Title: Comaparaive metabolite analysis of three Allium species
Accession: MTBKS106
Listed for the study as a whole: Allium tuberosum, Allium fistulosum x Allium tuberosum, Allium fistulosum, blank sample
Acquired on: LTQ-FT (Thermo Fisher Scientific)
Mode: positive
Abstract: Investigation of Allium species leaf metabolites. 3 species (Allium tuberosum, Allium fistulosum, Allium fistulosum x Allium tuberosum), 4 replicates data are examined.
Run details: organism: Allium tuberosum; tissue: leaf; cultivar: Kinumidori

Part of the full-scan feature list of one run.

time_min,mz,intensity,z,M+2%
0.11,267.952,4.9e4,-,-
0.16,553.932,1.9e4,-,-
0.23,310.002,4.8e4,-,-
0.23,311.992,2.2e4,-,-
0.30,236.185,4.4e4,-,-
0.38,816.958,1.6e4,-,-
0.40,376.040,9.5e4,-,-
0.40,313.992,2.8e4,-,-
0.40,312.999,2.4e4,-,-
0.45,307.994,2.5e4,-,-
0.45,309.991,2.1e4,-,-
0.45,817.006,1.5e4,-,-
0.45,816.940,1.5e4,-,-
0.60,376.039,8.3e4,1,7
0.62,313.992,2.4e4,-,-
0.67,816.972,2.0e4,1,-
0.74,1115.022,1.6e4,-,-
0.89,265.954,6.8e4,-,-
0.94,376.039,8.6e4,-,-
0.94,235.183,4.2e4,-,-
0.96,236.184,4.8e4,-,-
1.01,1101.667,2.7e4,-,-
1.13,610.296,4.7e4,-,-
1.21,236.184,4.8e4,-,-
1.21,310.001,4.1e4,-,-
1.23,265.954,6.0e4,-,-
1.23,309.994,3.0e4,-,-
1.26,267.952,4.5e4,-,-
1.26,814.974,1.8e4,-,-
1.31,609.312,2.1e4,-,-
1.31,984.316,1.6e4,-,-
1.40,311.002,6.6e4,-,-
1.40,267.952,4.0e4,-,-
1.43,816.973,2.1e4,1,-
1.45,610.276,1.0e5,-,-
1.48,311.002,8.9e4,1,-
1.55,309.004,8.4e4,-,-
1.55,818.932,3.0e4,-,-
1.55,415.450,2.2e4,-,-
1.57,1124.650,1.5e4,-,-
1.60,541.283,1.5e4,-,-
1.67,1101.734,1.5e4,-,-
1.70,1360.766,3.2e4,-,-
1.79,265.954,1.0e5,-,-
1.79,553.597,1.0e5,-,-
1.79,267.951,9.9e4,-,-
1.79,811.380,6.5e4,1,-
1.79,235.183,6.2e4,-,-
1.79,236.184,5.9e4,-,-
1.79,380.033,4.8e4,-,-
1.79,819.419,4.3e4,-,-
1.79,1101.667,4.1e4,-,-
1.79,540.605,3.4e4,3,-
1.79,1080.891,3.2e4,-,-
1.79,571.331,2.9e4,-,-
1.79,553.932,2.9e4,-,-
1.79,1362.274,2.7e4,-,-
1.79,579.272,2.4e4,-,-
1.79,818.398,2.3e4,-,-
1.79,811.942,2.1e4,-,-
1.79,810.320,2.1e4,2,-
1.79,810.307,1.9e4,-,-
1.79,1185.656,1.8e4,-,-
1.79,812.920,1.8e4,-,-
1.79,811.887,1.7e4,2,-
1.79,553.254,1.7e4,-,-
1.79,1220.570,1.7e4,-,-
1.79,820.155,1.6e4,-,-
1.79,829.876,1.5e4,-,-
1.87,236.185,4.5e4,-,-
1.92,267.952,3.8e4,-,-
2.06,816.972,2.0e4,-,-
2.09,267.951,5.0e4,-,-
2.09,811.388,2.6e4,-,-
2.21,553.931,1.8e4,-,-
2.26,829.876,1.6e4,-,-
2.28,821.399,1.8e4,-,-
2.31,376.040,9.3e4,-,-
2.31,311.001,6.9e4,-,-
2.36,265.954,5.5e4,-,-
2.38,811.377,3.1e4,-,-
2.38,1141.664,1.5e4,-,-
2.48,376.039,7.9e4,-,-
2.51,313.992,2.2e4,-,-
2.51,311.992,1.9e4,-,-
2.51,984.316,1.5e4,-,-
2.53,265.954,6.3e4,-,-
2.58,267.951,3.7e4,-,-
2.58,818.969,1.5e4,-,-
2.60,609.241,3.9e4,-,-
2.63,415.449,1.5e4,-,-
2.68,376.038,8.0e4,-,-
2.68,309.004,6.9e4,-,-
2.68,265.954,6.3e4,-,-
2.75,235.178,3.7e4,-,-
2.77,236.184,4.7e4,-,-
2.82,311.002,6.6e4,-,-
2.82,819.001,6.0e4,-,-
2.82,1217.599,3.0e4,1,-
2.82,818.936,1.7e4,-,-
